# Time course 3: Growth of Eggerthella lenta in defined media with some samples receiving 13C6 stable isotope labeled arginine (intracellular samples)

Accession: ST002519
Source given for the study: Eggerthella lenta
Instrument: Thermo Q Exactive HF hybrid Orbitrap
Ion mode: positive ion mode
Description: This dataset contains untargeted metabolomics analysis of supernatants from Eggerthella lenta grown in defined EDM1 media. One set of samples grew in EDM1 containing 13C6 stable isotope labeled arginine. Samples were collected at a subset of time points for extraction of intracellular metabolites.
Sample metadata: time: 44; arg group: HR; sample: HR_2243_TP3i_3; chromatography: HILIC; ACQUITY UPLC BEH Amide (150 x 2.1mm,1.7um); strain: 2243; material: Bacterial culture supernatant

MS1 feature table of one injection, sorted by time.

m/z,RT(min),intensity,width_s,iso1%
114.0848,1.31,3.4e5,7,-
141.9666,1.31,2.9e5,3,-
182.9389,1.31,1.1e5,10,-
144.9503,1.31,7.2e4,36,-
212.0006,1.32,2.8e5,2,-
311.2696,1.32,9.2e4,6,-
213.8677,1.32,6.3e4,7,-
355.8765,1.33,4.6e5,6,-
209.9459,1.33,3.0e5,5,-
373.8871,1.33,2.1e5,5,-
223.1544,1.33,2.1e5,5,-
394.9078,1.33,1.9e5,5,-
196.1797,1.33,1.8e5,10,-
115.9595,1.33,1.5e5,5,-
156.9860,1.33,1.4e5,4,-
501.8067,1.33,1.4e5,5,-
99.0136,1.33,1.3e5,4,-
99.9692,1.33,1.1e5,3,-
353.8813,1.33,8.9e4,2,-
293.9998,1.33,8.7e4,2,-
139.0867,1.33,6.1e4,5,-
201.8654,1.33,5.9e4,7,-
214.1484,1.34,3.5e5,10,-
464.8908,1.34,2.8e5,2,-
291.9993,1.34,2.6e5,5,-
248.9778,1.34,1.9e5,2,-
208.1699,1.34,1.9e5,3,-
254.9688,1.34,9.9e4,3,-
197.1671,1.34,7.2e4,7,-
289.2488,1.35,7.1e5,2,-
339.1370,1.35,2.7e5,2,-
74.0602,1.35,2.1e5,8,-
195.9937,1.35,1.4e5,41,-
155.9744,1.35,1.2e5,8,-
181.1701,1.35,8.1e4,31,-
395.9061,1.35,7.8e4,2,-
142.9869,1.35,5.9e4,5,-
330.3006,1.35,1.7e5,14,-
154.9670,1.35,1.5e5,34,-
110.5218,1.35,9.9e4,8,-
234.1153,1.35,8.3e4,10,-
303.2726,1.35,8.1e4,7,-
84.0445,1.35,7.4e4,9,-
138.9923,1.35,7.4e4,3,-
156.1021,1.35,6.6e4,6,-
98.9370,1.35,4.5e4,4,-
214.1450,1.36,3.3e5,3,-
326.0927,1.36,2.7e5,6,-
144.9880,1.36,2.0e5,11,-
202.1226,1.36,1.9e5,339,-
215.1049,1.36,1.4e5,10,-
99.9692,1.36,1.3e5,6,-
309.2540,1.36,1.1e5,9,-
117.0740,1.36,1.0e5,19,-
198.1961,1.36,9.4e4,8,-
256.0458,1.36,8.7e4,4,-
238.2275,1.36,8.0e4,12,-
360.8206,1.36,6.7e4,11,-
218.0912,1.36,6.3e4,5,-
328.0910,1.37,1.4e5,5,-
327.1740,1.37,1.4e5,6,-
330.2465,1.37,9.4e4,6,-
107.0731,1.38,8.9e4,5,-
304.8919,1.39,1.4e5,14,-
141.9712,1.39,1.0e5,6,-
144.9914,1.39,7.5e4,10,-
97.9325,1.39,6.3e4,5,-
337.1213,1.39,5.8e4,2,-
183.9848,1.40,2.2e5,10,-
174.1490,1.40,1.3e5,3,-
233.1219,1.40,9.0e4,29,-
141.9278,1.41,1.4e5,25,-
123.0999,1.41,1.2e5,6,-
228.0081,1.41,8.1e4,28,-
400.8222,1.41,8.0e4,34,-
187.9812,1.41,7.5e4,6,-
137.9986,1.41,6.7e4,7,-
651.6809,1.41,6.7e4,9,-
239.1494,1.41,5.3e4,4,-
70.0653,1.42,4.7e5,50,-
141.9534,1.42,4.6e5,7,-
182.9977,1.42,1.5e5,29,-
174.1279,1.42,1.2e5,41,-
390.7976,1.42,1.2e5,13,-
437.8150,1.42,1.0e5,5,-
117.9596,1.42,9.9e4,11,-
76.0394,1.42,7.7e4,31,-
298.8930,1.42,7.4e4,3,-
177.9991,1.42,6.8e4,11,-
182.1537,1.42,6.0e4,3,-
99.0917,1.42,5.3e4,5,-
394.3527,1.42,5.0e4,4,-
216.1597,1.42,7.2e5,2,-
196.1801,1.42,2.1e5,10,-
325.2485,1.42,2.1e5,3,-
97.9718,1.42,1.3e5,4,-
228.1598,1.42,9.8e4,2,-
217.0977,1.42,8.9e4,5,-
234.1153,1.42,7.0e4,11,-
161.9734,1.42,5.4e4,6,-
141.9898,1.43,1.4e5,17,-
108.5176,1.43,9.6e4,19,-
284.0584,1.44,1.5e5,2,-
209.1382,1.45,2.8e5,8,-
505.7494,1.45,9.1e4,12,-
289.0271,1.45,8.4e4,3,-
197.1667,1.45,8.3e4,12,-
494.8122,1.45,5.6e4,12,-
93.0739,1.46,7.9e4,21,-
106.0500,1.46,7.7e4,27,-
101.0612,1.46,7.0e4,6,-
157.1701,1.46,7.0e4,12,-
152.1071,1.46,5.2e4,3,-
141.9526,1.47,4.8e5,15,-
198.1769,1.47,2.8e5,6,-
115.0867,1.47,2.5e5,105,-
196.1592,1.47,2.2e5,32,-
160.1334,1.47,2.0e5,5,-
200.9723,1.47,1.3e5,106,-
147.9522,1.47,1.2e5,31,-
182.9410,1.47,1.1e5,7,-
449.8144,1.47,1.0e5,21,-
99.9691,1.47,9.8e4,5,-
199.1442,1.47,9.7e4,10,-
146.9732,1.47,8.3e4,10,-
180.0220,1.47,7.3e4,6,-
337.1214,1.47,6.9e4,8,-
120.1035,1.47,6.6e4,36,-
220.1328,1.47,6.4e4,5,-
121.0397,1.47,6.4e4,3,-
206.0668,1.47,6.3e4,19,-
271.0491,1.47,6.1e4,28,-
320.8845,1.47,6.0e4,3,-
391.7964,1.47,4.9e4,10,-
408.7878,1.48,1.4e5,21,-
170.0965,1.48,1.4e5,339,-
114.9352,1.48,7.1e4,8,-
540.7242,1.48,6.9e4,4,-
394.7935,1.48,6.5e4,35,-
368.7937,1.48,5.8e4,7,-
404.8162,1.48,5.4e4,10,-
293.8826,1.48,5.1e4,4,-
290.8878,1.48,5.1e4,7,-
142.9841,1.48,5.1e4,6,-
156.1385,1.48,4.8e4,3,-
184.1335,1.49,3.8e5,3,-
202.1435,1.49,1.8e5,3,-
99.0138,1.49,1.5e5,4,-
214.0627,1.49,1.3e5,19,-
209.9460,1.49,7.0e4,4,-
276.8972,1.49,6.6e4,28,-
181.0150,1.49,4.8e4,11,-
196.1616,1.50,2.4e5,23,-
144.9759,1.50,1.9e5,15,-
102.0551,1.50,1.3e5,13,-
144.9627,1.50,9.4e4,15,-
175.0868,1.50,8.7e4,7,-
356.0443,1.50,8.5e4,15,-
409.8203,1.50,5.8e4,13,-
127.9754,1.50,5.3e4,12,-
137.9985,1.50,5.0e4,3,-
177.9800,1.50,4.9e4,8,-
182.9776,1.50,3.3e5,10,-
166.1092,1.50,1.1e5,5,-
214.1224,1.50,1.1e5,3,-
187.9812,1.50,8.1e4,15,-
288.1990,1.50,7.7e4,7,-
390.8381,1.50,5.7e4,7,-
253.1652,1.50,5.3e4,3,-
100.9321,1.51,4.6e5,32,-
86.0601,1.51,2.9e5,6,-
272.2949,1.51,2.2e5,25,-
226.0124,1.51,1.6e5,25,-
144.9570,1.51,1.3e5,26,-
224.9885,1.51,1.1e5,34,-
111.0554,1.51,9.9e4,22,-
97.9652,1.51,9.0e4,20,-
316.7972,1.51,8.0e4,18,-
173.1285,1.51,7.9e4,8,-
97.9725,1.51,7.6e4,3,-
140.9515,1.51,6.3e4,6,-
74.1004,1.51,5.7e4,3,-
220.1705,1.51,5.2e4,4,-
219.0485,1.51,4.7e4,3,-
338.3422,1.51,4.6e4,3,-
97.0398,1.52,2.2e5,5,-
213.2081,1.52,1.3e5,4,-
140.9668,1.52,9.7e4,14,-
331.9163,1.52,8.4e4,25,-
148.1122,1.52,8.3e4,28,-
127.1231,1.52,7.8e4,12,-
136.0758,1.52,7.7e4,27,-
262.8777,1.52,6.4e4,4,-
247.8644,1.52,5.8e4,8,-
174.1129,1.52,5.7e4,10,-
142.4355,1.52,4.4e4,6,-
196.1561,1.53,1.1e5,11,-
172.0972,1.53,6.6e4,8,-
201.8654,1.53,4.9e4,12,-
213.2129,1.54,1.5e5,7,-
